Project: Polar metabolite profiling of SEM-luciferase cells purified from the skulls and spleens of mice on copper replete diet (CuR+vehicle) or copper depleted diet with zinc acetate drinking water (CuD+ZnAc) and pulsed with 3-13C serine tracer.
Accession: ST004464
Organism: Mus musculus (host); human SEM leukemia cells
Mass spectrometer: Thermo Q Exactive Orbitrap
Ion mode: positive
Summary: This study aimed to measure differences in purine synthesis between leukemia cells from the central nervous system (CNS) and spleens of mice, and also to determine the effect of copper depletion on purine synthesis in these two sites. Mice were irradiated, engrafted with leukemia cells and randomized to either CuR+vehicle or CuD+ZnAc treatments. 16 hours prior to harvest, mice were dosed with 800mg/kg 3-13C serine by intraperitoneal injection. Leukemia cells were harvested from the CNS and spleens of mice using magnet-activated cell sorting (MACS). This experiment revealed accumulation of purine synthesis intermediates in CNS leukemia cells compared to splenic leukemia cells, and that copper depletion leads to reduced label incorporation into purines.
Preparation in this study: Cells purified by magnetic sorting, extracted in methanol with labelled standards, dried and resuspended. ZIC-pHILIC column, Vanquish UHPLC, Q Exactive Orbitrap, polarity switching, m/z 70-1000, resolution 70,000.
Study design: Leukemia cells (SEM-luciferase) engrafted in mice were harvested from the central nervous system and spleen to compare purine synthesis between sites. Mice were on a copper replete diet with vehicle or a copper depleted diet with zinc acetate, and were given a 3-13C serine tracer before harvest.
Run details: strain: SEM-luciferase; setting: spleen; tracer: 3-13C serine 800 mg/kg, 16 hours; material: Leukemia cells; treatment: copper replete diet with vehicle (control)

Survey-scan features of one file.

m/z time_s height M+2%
112.112 7 1.1e5 -
312.114 10 9.4e4 -
765.545 14 1.0e5 -
299.269 14 8.5e4 -
163.075 14 7.7e4 -
285.280 15 3.1e5 -
142.086 15 1.1e5 -
179.034 15 1.1e5 -
185.091 15 1.1e5 -
170.153 15 1.1e5 -
99.091 15 9.0e4 -
530.241 15 8.8e4 -
377.307 15 7.9e4 -
449.341 16 8.9e4 -
121.101 17 8.5e4 -
522.218 19 1.0e5 -
283.181 19 9.3e4 -
448.264 19 9.1e4 -
302.184 19 8.8e4 -
80.166 19 7.2e4 -
213.194 19 7.1e4 -
753.376 20 1.0e5 -
184.169 20 9.5e4 -
181.158 22 1.1e5 -
121.028 22 1.1e5 -
124.075 22 9.1e4 -
284.285 22 8.4e4 -
126.054 22 7.7e4 -
180.174 23 1.0e5 -
527.401 23 1.0e5 -
186.112 23 9.7e4 -
137.107 23 7.7e4 -
364.325 26 1.3e5 -
99.091 26 1.0e5 -
230.198 26 8.9e4 -
440.918 27 1.6e5 -
163.075 27 1.1e5 -
80.166 27 8.0e4 -
264.996 28 1.0e5 -
174.112 28 9.7e4 -
132.101 28 9.3e4 -
240.155 28 9.2e4 -
314.184 28 8.5e4 -
313.273 29 1.5e5 -
359.188 29 7.9e4 -
432.255 31 1.4e5 -
368.149 31 9.4e4 -
393.271 31 8.8e4 -
228.210 31 7.7e4 -
341.300 33 2.3e5 -
114.054 33 1.2e5 -
340.866 33 1.2e5 -
258.199 33 1.0e5 -
124.039 33 9.8e4 -
328.161 33 9.6e4 -
80.166 33 8.2e4 -
72.050 34 5.6e5 -
274.902 34 2.1e5 -
299.150 34 1.3e5 -
473.314 34 1.1e5 -
814.431 34 1.0e5 -
753.377 34 1.0e5 -
492.375 34 1.0e5 -
388.250 34 1.0e5 -
78.834 34 8.3e4 -
198.000 34 7.1e4 -
284.197 35 1.1e5 -
429.363 35 1.0e5 -
224.125 35 8.3e4 -
811.572 36 9.8e4 -
680.399 37 8.4e4 -
216.976 37 8.4e4 -
278.238 38 2.6e5 -
651.437 38 1.2e5 -
169.169 38 1.1e5 -
301.129 38 1.1e5 -
360.222 38 9.8e4 -
224.161 38 9.6e4 -
116.126 38 8.7e4 -
236.124 38 7.6e4 -
433.306 38 7.3e4 -
278.112 38 7.2e4 -
234.913 40 3.3e5 -
103.086 40 9.3e4 -
121.101 40 8.7e4 -
240.155 40 8.5e4 -
201.167 40 7.3e4 -
168.945 41 2.6e5 -
188.127 41 8.0e4 -
139.086 42 1.0e5 -
130.086 43 9.2e4 -
155.081 43 8.5e4 -
137.070 43 7.7e4 -
372.219 44 1.1e5 -
502.213 44 9.5e4 -
210.111 44 8.7e4 -
212.126 44 7.5e4 -
173.136 45 1.3e5 -
123.091 45 1.3e5 -
452.368 45 1.1e5 -
